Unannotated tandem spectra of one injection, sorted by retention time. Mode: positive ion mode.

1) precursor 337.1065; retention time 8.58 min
Big peaks [above 30% of base peak]:
337.1034
Small peaks [below 10%]:
79.0519	81.0688	90.9718	91.0557	95.0863	103.0268	104.8532	151.0901	169.0251	199.1187	213.1226	223.1253	264.1781	267.1172	275.1308	279.1214	292.1636	320.2162	335.1198	335.2244	335.2602

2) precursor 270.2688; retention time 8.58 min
Big peaks [above 30% of base peak]:
82.9320	135.0083	141.9826	148.0888	172.0860	227.1382	230.1434	243.9476
Mid-size peaks [10-30%]:
106.0365	109.1017	131.0659	147.0091	193.1007	199.0689	211.0951	225.1171	230.1000	231.1374	251.2030

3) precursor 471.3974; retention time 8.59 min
Big peaks [above 30% of base peak]:
159.0916	160.0758	177.1041	471.3943
Mid-size peaks [10-30%]:
160.0575	453.3820	469.2383
Small peaks [below 10%]:
84.0436	85.1023	95.0873	97.1018	122.1649	128.9525	142.0706	176.0747	178.1101	205.0954	205.1570	346.0334	433.2297	455.3364	469.3228

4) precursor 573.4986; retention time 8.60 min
Big peaks [above 30% of base peak]:
570.7178	571.7178	573.4987
Mid-size peaks [10-30%]:
228.1287	341.2799	343.2627	430.9809	571.0528	571.1403	571.3358	571.3882	571.4370	571.4704
Small peaks [below 10%]:
89.0575	97.0937	133.1021	137.0145	154.1039	164.0651	457.2471	571.2750	571.8900

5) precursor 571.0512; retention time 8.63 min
Big peaks [above 30% of base peak]:
571.0547
Mid-size peaks [10-30%]:
569.3516
Small peaks [below 10%]:
81.0315	99.0751	101.0709	117.0867	118.1033	133.0877	175.1260	186.1145	247.8279	263.1573	277.1435	283.1737	302.7091	331.2299	459.1148	508.2254	511.4506	529.4703	568.5762	569.5082

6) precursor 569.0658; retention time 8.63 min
Big peaks [above 30% of base peak]:
117.0912	186.1252	193.0890	289.0452	394.8770	524.8457	564.3793	567.2830
Mid-size peaks [10-30%]:
81.0316	124.0894	125.0299	135.1039	155.0155	175.0896	182.1352	195.1369	198.0669	200.1311	215.1513	225.0712	409.7929	566.5614

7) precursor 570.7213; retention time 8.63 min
Big peaks [above 30% of base peak]:
570.7202
Mid-size peaks [10-30%]:
175.1322	186.1241	233.1758
Small peaks [below 10%]:
81.0317	183.1804	197.0607	231.1970	267.1754	273.1855	301.2906	305.8693	362.9208	383.2192	409.2718	459.3086	468.3445	483.0700	523.0231	525.3351	563.3900

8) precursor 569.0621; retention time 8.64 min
Big peaks [above 30% of base peak]:
81.0289	111.0848	117.0922	157.1053	186.1252	190.0002	216.8941	233.1716	234.1853	244.1647	249.1443	256.1588	282.2747	284.1730	310.3074	314.2060	362.9316	445.2629	503.3252	534.4546	566.3352	567.3695

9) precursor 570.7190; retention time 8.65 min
Big peaks [above 30% of base peak]:
570.7166
Mid-size peaks [10-30%]:
81.0310	117.0916
Small peaks [below 10%]:
97.0683	104.0083	215.1496	227.1671	228.8130	244.1615	248.1615	302.2151	329.1897	331.7394	379.2070	389.2574	401.8518	505.3298	546.4048	550.7294	567.3578	567.8749	568.5752

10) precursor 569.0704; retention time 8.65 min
Big peaks [above 30% of base peak]:
81.0338	85.1015	89.0530	115.0566	117.0906	186.1030	186.1256	215.1453	216.1473	228.1326	228.8090	244.1689	267.1776	282.2850	293.1433	312.3207	362.9118	409.9450	456.8199	536.9780	554.3088	566.5682

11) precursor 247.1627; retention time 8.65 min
Big peaks [above 30% of base peak]:
124.0859
Mid-size peaks [10-30%]:
125.0904	247.1635
Small peaks [below 10%]:
141.0740	148.0853	154.0222	165.1158	187.9795	189.1089	189.7846	192.0623	206.1411	219.1313

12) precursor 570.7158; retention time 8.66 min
Big peaks [above 30% of base peak]:
570.7224
Mid-size peaks [10-30%]:
81.0303	186.1223
Small peaks [below 10%]:
87.0423	113.9799	117.0900	157.1189	175.1286	184.8912	215.1469	244.1661	247.8287	273.1705	303.2087	313.1992	360.2436	402.7381	430.2882	536.1171	538.4899	553.1732	568.4382

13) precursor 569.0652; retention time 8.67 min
Big peaks [above 30% of base peak]:
81.0278	101.0702	117.0905	169.0418	180.0856	186.1273	193.0382	194.1231	215.1416	227.8141	244.1687	245.1642	247.8125	248.1652	291.2138	310.3043	389.2446	441.2961	521.0844	554.3706	566.6251	567.4573

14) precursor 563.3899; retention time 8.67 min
Big peaks [above 30% of base peak]:
117.0922	561.3253
Mid-size peaks [10-30%]:
81.0264	181.1014	252.2767	310.3131	406.7531	498.8493	560.5219
Small peaks [below 10%]:
133.9658	184.8908	190.8785	244.1626	255.1470	346.7772	347.7867	349.0003	355.7598	446.3090	469.3191	487.3240	503.3213

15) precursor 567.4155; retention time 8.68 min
Big peaks [above 30% of base peak]:
81.0298	117.0956	175.1313	226.9536	230.8978	267.1786	282.2806	302.2043	305.8664	309.3309	310.3107	346.8003	356.9041	371.7434	409.2530	496.7882	507.3228	524.6915	533.2543	565.3000	565.3552	565.5699

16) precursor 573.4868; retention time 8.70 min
Big peaks [above 30% of base peak]:
570.7203	571.0561	571.3890
Mid-size peaks [10-30%]:
570.3704	571.7223	573.4935
Small peaks [below 10%]:
80.9459	107.0850	121.0987	173.0147	184.8849	186.1243	239.2413	414.7852	457.9880	478.7852	540.1873	541.4447	570.0377	570.4318	571.4686	571.6060

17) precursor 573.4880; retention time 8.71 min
Big peaks [above 30% of base peak]:
570.7178	571.0545	571.3905	573.4854
Mid-size peaks [10-30%]:
570.0588	571.6943
Small peaks [below 10%]:
105.0685	137.0947	159.1243	181.0822	200.1267	226.9479	242.9329	361.2675	404.9003	515.3821	523.2432	570.3847	570.8632	571.2243	571.7385	571.7776

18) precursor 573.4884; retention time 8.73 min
Big peaks [above 30% of base peak]:
570.7184	571.0525	571.3953
Mid-size peaks [10-30%]:
570.3842	570.6282	571.7220	573.4936
Small peaks [below 10%]:
87.0428	170.0291	191.1422	263.9497	267.1238	309.1364	339.1123	377.7970	428.2524	434.1688	484.8671	531.1369	569.0416	571.2952	571.8235

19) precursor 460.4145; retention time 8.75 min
Big peaks [above 30% of base peak]:
121.0656	460.4128
Mid-size peaks [10-30%]:
184.8904	226.9460	458.2507
Small peaks [below 10%]:
80.9476	103.9991	123.0816	138.0785	169.0241	197.0781	250.8617	255.1174	272.1344	327.8790	337.2075	346.7856	368.9513	369.1285	385.1774	457.2675	458.3315

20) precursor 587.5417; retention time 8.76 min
Big peaks [above 30% of base peak]:
587.5497
Mid-size peaks [10-30%]:
184.8872	313.2682
Small peaks [below 10%]:
118.0948	186.1143	193.7684	202.9006	244.1680	248.1620	251.0422	252.8627	273.1902	305.8466	338.2168	357.8788	473.7432	509.3638	520.6565	553.3522	568.9902	573.4911	585.5176

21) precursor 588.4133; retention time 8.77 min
Big peaks [above 30% of base peak]:
80.9513	117.0890	123.1120	170.9758	177.1655	186.1228	197.0437	215.1410	226.9500	233.1766	247.8389	261.2169	270.9221	302.7141	335.2571	367.2697	372.2457	400.2492	469.3617	542.8795	585.4449	586.5363

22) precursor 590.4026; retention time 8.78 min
Big peaks [above 30% of base peak]:
587.5487	590.4027
Mid-size peaks [10-30%]:
81.0323	117.0911	588.3872	588.5515
Small peaks [below 10%]:
90.9785	184.8896	186.1234	215.1176	215.1505	233.1750	247.0592	262.2251	291.2178	313.2691	342.2206	496.3347	506.3673	530.4777	587.4668	588.4174

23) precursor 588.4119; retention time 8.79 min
Big peaks [above 30% of base peak]:
81.0279	117.0901	175.1305	186.1242	195.9706	215.1436
Mid-size peaks [10-30%]:
82.9478	99.0787	157.1218	166.1054	184.8880	195.0177	242.8296	244.1633	247.7919	252.8811	302.2152	311.2117	368.9595	390.2529	488.3318	505.3403

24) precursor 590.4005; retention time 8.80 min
Big peaks [above 30% of base peak]:
587.5491	588.5540	590.4013
Mid-size peaks [10-30%]:
81.0296	117.0920	175.1347	186.1252	244.1665
Small peaks [below 10%]:
118.0956	184.8893	215.1421	233.1717	247.8347	248.1594	267.1759	273.1837	313.2716	360.2504	438.3062	447.2959	584.8387	588.8878

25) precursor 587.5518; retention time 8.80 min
Big peaks [above 30% of base peak]:
587.5502
Mid-size peaks [10-30%]:
81.0309	117.0873	186.1203	215.1447	233.1669	273.1889	284.8128
Small peaks [below 10%]:
118.0925	184.8866	236.9660	244.1619	245.1741	247.8285	302.2039	344.7798	421.2604	421.8240	429.2795	584.0651

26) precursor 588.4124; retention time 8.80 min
Big peaks [above 30% of base peak]:
81.0305	117.0923	184.8904	186.1249	215.1426	586.4133
Mid-size peaks [10-30%]:
77.0580	118.0943	158.9656	175.1373	176.1346	196.2205	244.1725	264.2343	273.1868	389.2634	459.8534	496.9191	524.6556	574.4053	585.4451	585.4744

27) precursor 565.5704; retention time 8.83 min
Big peaks [above 30% of base peak]:
282.2770	310.3104	565.5693
Mid-size peaks [10-30%]:
158.9635	226.9556	281.2940	283.2847	299.3027	309.3279	311.3093	327.3410	562.3510
Small peaks [below 10%]:
117.0866	148.1219	233.1396	309.2852	312.3193	362.9220	429.3326	562.4012	563.2591	563.3806

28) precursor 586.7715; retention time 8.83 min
Big peaks [above 30% of base peak]:
81.0307	117.0883	118.0872	175.1336	186.1227	187.1314	583.3762
Mid-size peaks [10-30%]:
123.1123	133.0913	206.1401	215.1490	244.1618	273.1848	291.2140	311.3414	381.2598	447.7214	465.3346	539.8492	563.3734

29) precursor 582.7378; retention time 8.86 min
Big peaks [above 30% of base peak]:
80.9463	81.0339	115.0734	117.0900	139.0763	156.0690	175.1311	184.8628	186.1258	213.1111	215.1459	216.1441	233.1750	244.1684	263.9550	279.1993	283.2859	302.7259	331.7352	387.2443	486.3262	534.3895

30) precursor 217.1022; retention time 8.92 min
Big peaks [above 30% of base peak]:
217.1052
Mid-size peaks [10-30%]:
80.9472	90.9762
Small peaks [below 10%]:
90.0454	136.1003	148.9369	157.0862	172.0851	177.1116	189.1256	200.1048

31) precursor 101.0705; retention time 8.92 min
Big peaks [above 30% of base peak]:
101.0710
Mid-size peaks [10-30%]:
83.0859

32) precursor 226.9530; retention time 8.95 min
Big peaks [above 30% of base peak]:
90.9755	158.9640
Mid-size peaks [10-30%]:
146.0774
Small peaks [below 10%]:
90.8717	91.1244	112.0889	123.0439	136.0628	157.0799	158.9145	172.0779	182.8860	186.9772	210.0622	212.0985

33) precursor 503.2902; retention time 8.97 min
Big peaks [above 30% of base peak]:
184.8871	188.1033	198.9546	253.9284	313.2816	320.8735	367.1617	388.8418	447.2979	457.2784
Mid-size peaks [10-30%]:
124.0879	133.0393	137.0597	139.0706	169.0265	233.1775	252.8903	276.0320	309.0646	369.1936	399.2339	501.3336

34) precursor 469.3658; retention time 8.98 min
Big peaks [above 30% of base peak]:
167.1393	302.9844	352.8040	467.2117	467.3209	469.3672
Mid-size peaks [10-30%]:
90.0635	115.0774	137.1265	221.0844	243.9370	250.9872	295.8838	393.1927	420.7780	426.8116	449.3911	467.3640	467.4113	467.5064	467.5385	467.8078

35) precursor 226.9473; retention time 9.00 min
Big peaks [above 30% of base peak]:
90.9766	158.9658
Mid-size peaks [10-30%]:
179.9856
Small peaks [below 10%]:
124.0856	135.9810	152.0059	158.9338	169.0862

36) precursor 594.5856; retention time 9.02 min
Big peaks [above 30% of base peak]:
264.2673	576.5782	577.5806
Mid-size peaks [10-30%]:
117.0887	175.1342	186.1266	236.2351	244.1670	258.8888	265.2755	282.2814	302.2105	310.3087	368.9623	424.9184	591.7295
Small peaks [below 10%]:
183.2159	185.1565	230.1857	237.2401	252.2693	592.3704

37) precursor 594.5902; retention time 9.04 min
Big peaks [above 30% of base peak]:
184.8880	264.2680	576.5748	577.5833
Mid-size peaks [10-30%]:
101.0736	137.1126	224.2406	236.2412	265.2771	266.2826	282.2801	313.2746	337.2762	368.9614	575.5010	576.4923
Small peaks [below 10%]:
85.0637	152.0476	454.9496	525.9330	558.5634	591.4533

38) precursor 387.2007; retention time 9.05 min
Big peaks [above 30% of base peak]:
385.2551	387.1950
Mid-size peaks [10-30%]:
184.8900	190.0198	252.8752	255.1184	341.1879	385.2976
Small peaks [below 10%]:
97.0635	138.0630	152.0120	169.0786	180.0798	204.0632	246.1309	271.8797	281.1415	320.8716	385.2115	385.3472

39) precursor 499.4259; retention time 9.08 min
Big peaks [above 30% of base peak]:
159.0923	160.0744	177.1021	499.4293
Mid-size peaks [10-30%]:
132.0490	161.0792	226.9481	481.4019	482.4166	497.2419
Small peaks [below 10%]:
100.0641	117.0929	132.0283	145.0864	158.9669	162.9979	184.0567	202.9007	234.0240	287.8135	439.0474	496.3850

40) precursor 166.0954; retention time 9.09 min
Big peaks [above 30% of base peak]:
124.0865	166.0962
Small peaks [below 10%]:
83.0592	125.0854	148.0879	149.0849	151.0114

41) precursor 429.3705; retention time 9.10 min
Big peaks [above 30% of base peak]:
165.0918	226.9505	427.3022	429.3719
Mid-size peaks [10-30%]:
90.9766	163.1104	179.1062	183.0547
Small peaks [below 10%]:
111.0537	117.0390	132.0883	137.0928	150.0923	176.1162	184.8857	190.1019	191.1056	205.1239	215.1476	257.1864	412.3061	427.2514

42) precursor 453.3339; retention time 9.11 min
Big peaks [above 30% of base peak]:
187.0371	453.3365
Small peaks [below 10%]:
80.9483	90.9760	132.9856	152.0120	158.9717	205.0500	213.9896	216.9252	226.9490	239.2254	255.9236	279.1082	284.8170	299.9529	311.1524	320.8589	346.9668	367.1903	388.8498	451.2296

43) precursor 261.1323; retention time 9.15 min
Big peaks [above 30% of base peak]:
261.1296
Mid-size peaks [10-30%]:
90.9765	218.1444
Small peaks [below 10%]:
80.9445	126.0279	149.0802	161.0838	162.0949	184.8848	195.9737	215.9989	216.8367	234.1249	239.1203	258.8546

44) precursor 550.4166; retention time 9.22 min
Big peaks [above 30% of base peak]:
80.9383	89.0574	119.0883	129.0663	143.0844	145.0889	145.1037	157.0972	165.0746	169.1158	183.1148	197.0774	197.1158	223.1458	250.0863	298.3347	325.1144	356.2616	364.4131	447.2703	458.3574	550.4138

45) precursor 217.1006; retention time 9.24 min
Big peaks [above 30% of base peak]:
90.9756	118.0620	129.9976	176.1407
Mid-size peaks [10-30%]:
80.9444	82.9462	161.0699	175.0862	178.1002

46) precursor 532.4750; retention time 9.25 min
Big peaks [above 30% of base peak]:
158.9636	226.9510	530.3533	532.4699
Mid-size peaks [10-30%]:
90.9752	153.0955	184.8876	227.9539	395.1606	424.1867	529.2485	529.4127	530.8232
Small peaks [below 10%]:
87.9693	170.0343	191.0151	235.0283	385.3089	406.8729	427.2742	462.9236	529.3345

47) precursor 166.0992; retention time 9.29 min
Big peaks [above 30% of base peak]:
124.0864	166.0976
Small peaks [below 10%]:
125.0832

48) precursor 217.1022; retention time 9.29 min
Big peaks [above 30% of base peak]:
217.1039
Mid-size peaks [10-30%]:
80.9474
Small peaks [below 10%]:
82.9456	90.9771	110.0606	124.0439	136.0873	148.0139	173.0568	176.1108	176.9501	200.1199

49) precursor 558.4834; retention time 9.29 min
Big peaks [above 30% of base peak]:
81.0310	87.0431	88.0459	225.0168	226.9434	242.2808	282.2790	415.2392	515.3257	556.3681
Mid-size peaks [10-30%]:
123.9402	145.0852	183.0598	226.8979	241.0629	264.9453	280.1282	287.0720	318.9569	420.7910	420.9485	555.0099

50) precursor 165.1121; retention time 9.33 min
Big peaks [above 30% of base peak]:
124.0861	148.0884	165.1112
Mid-size peaks [10-30%]:
83.0584
Small peaks [below 10%]:
107.0551	125.0682	138.1067	147.0868	149.0798

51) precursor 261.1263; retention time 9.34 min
Big peaks [above 30% of base peak]:
261.1287
Small peaks [below 10%]:
90.9761	91.9783	104.0083	126.0130	126.0306	143.0384	148.0824	153.0840	177.0742	183.1371	189.0864	190.1140	203.1033	210.9840	215.1083	215.1378	218.1293	220.1149	244.0773	259.1259

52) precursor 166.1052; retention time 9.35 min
Big peaks [above 30% of base peak]:
124.0860
Small peaks [below 10%]:
84.0433	125.0786	148.0880

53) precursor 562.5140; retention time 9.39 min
Big peaks [above 30% of base peak]:
90.9768	158.9622	226.9530	264.2691	282.2797	310.3113	544.5067	559.3698	559.5167	560.3953	560.5266
Mid-size peaks [10-30%]:
235.9621	253.2792	265.2679	279.2332	281.2944	311.3168	337.1381	430.3325	436.9839	559.2644	559.2927

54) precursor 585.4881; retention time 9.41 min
Big peaks [above 30% of base peak]:
265.2505	582.3542	585.4832
Mid-size peaks [10-30%]:
95.0829	161.1292	177.1230	184.8882	213.9825	226.9563	252.8704	264.9643	283.2630	352.8997	368.9545	399.9363	451.2713	530.5053	582.4034	582.4689	582.8720	583.3687	583.8860

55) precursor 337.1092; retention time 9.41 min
Big peaks [above 30% of base peak]:
337.1070
Small peaks [below 10%]:
87.9724	90.9733	133.0850	150.0614	169.0251	170.0432	191.0692	235.0095	241.1542	274.1463	277.1465	291.1652	307.1537	335.1218	335.1786	335.2222

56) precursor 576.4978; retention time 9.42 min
Big peaks [above 30% of base peak]:
576.4990
Mid-size peaks [10-30%]:
216.9262	573.3613
Small peaks [below 10%]:
83.0613	83.0828	123.0432	199.0663	222.1503	232.0694	251.1284	275.1309	279.1272	279.8650	310.2428	342.1593	345.2361	391.9088	527.2490	573.4946	574.3535	574.5802	574.8781

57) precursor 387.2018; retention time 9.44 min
Big peaks [above 30% of base peak]:
387.2019
Mid-size peaks [10-30%]:
169.0369	182.0349	184.8771	342.1960	385.2533	385.2940
Small peaks [below 10%]:
80.9470	87.9777	94.0357	101.0717	104.0054	108.9980	170.0342	183.0634	196.0833	255.0197	264.9617	283.1489	318.1528	321.9211	341.1941

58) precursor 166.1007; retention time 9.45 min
Big peaks [above 30% of base peak]:
124.0879	166.0974
Mid-size peaks [10-30%]:
148.0852
Small peaks [below 10%]:
84.0433	107.0597	125.0807

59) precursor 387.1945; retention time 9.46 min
Big peaks [above 30% of base peak]:
152.0068	385.2505	385.2797
Mid-size peaks [10-30%]:
80.9451	90.9786	123.0411	148.0096	150.0944	151.0148	168.0335	169.0304	179.1870	190.0044	213.9743	237.1072	255.1262	263.1300	297.3096	321.9732	341.1801	345.2443	385.1788

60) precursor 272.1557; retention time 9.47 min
Big peaks [above 30% of base peak]:
230.1393	272.1520
Mid-size peaks [10-30%]:
189.1097	231.1310	270.2729
Small peaks [below 10%]:
148.0887	149.0808	185.0683	189.0812	197.0746	214.0624	217.1329	233.2420	252.0286	254.2431	255.1345	270.3273

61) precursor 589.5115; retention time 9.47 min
Big peaks [above 30% of base peak]:
587.4963	587.5535
Mid-size peaks [10-30%]:
195.9695	537.2924	586.4781	586.5244
Small peaks [below 10%]:
93.0732	99.0825	107.9674	125.1256	191.0207	207.1332	222.9031	265.1075	291.1516	295.8631	311.2939	431.9085	453.8777	541.8909	570.7067	587.3632

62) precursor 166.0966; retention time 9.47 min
Big peaks [above 30% of base peak]:
124.0873	166.0966
Mid-size peaks [10-30%]:
148.0904
Small peaks [below 10%]:
107.0567	125.0884

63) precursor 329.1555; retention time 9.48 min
Big peaks [above 30% of base peak]:
329.1587
Mid-size peaks [10-30%]:
90.9751	123.0408	207.1161
Small peaks [below 10%]:
105.0319	124.0863	137.0575	149.0576	149.1382	166.0956	172.9859	187.1093	190.0140	208.1248	211.0910	213.1131	223.0939	255.1194	278.0675	306.0413	327.1039	327.1812

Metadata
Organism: Homo sapiens
Mass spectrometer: impact
Material: feces
Clinical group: healthy
Extract: ethanol-water (9:1)
Method: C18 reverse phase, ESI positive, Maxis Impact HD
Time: day 24
Title: Malawi Legume Study
Repository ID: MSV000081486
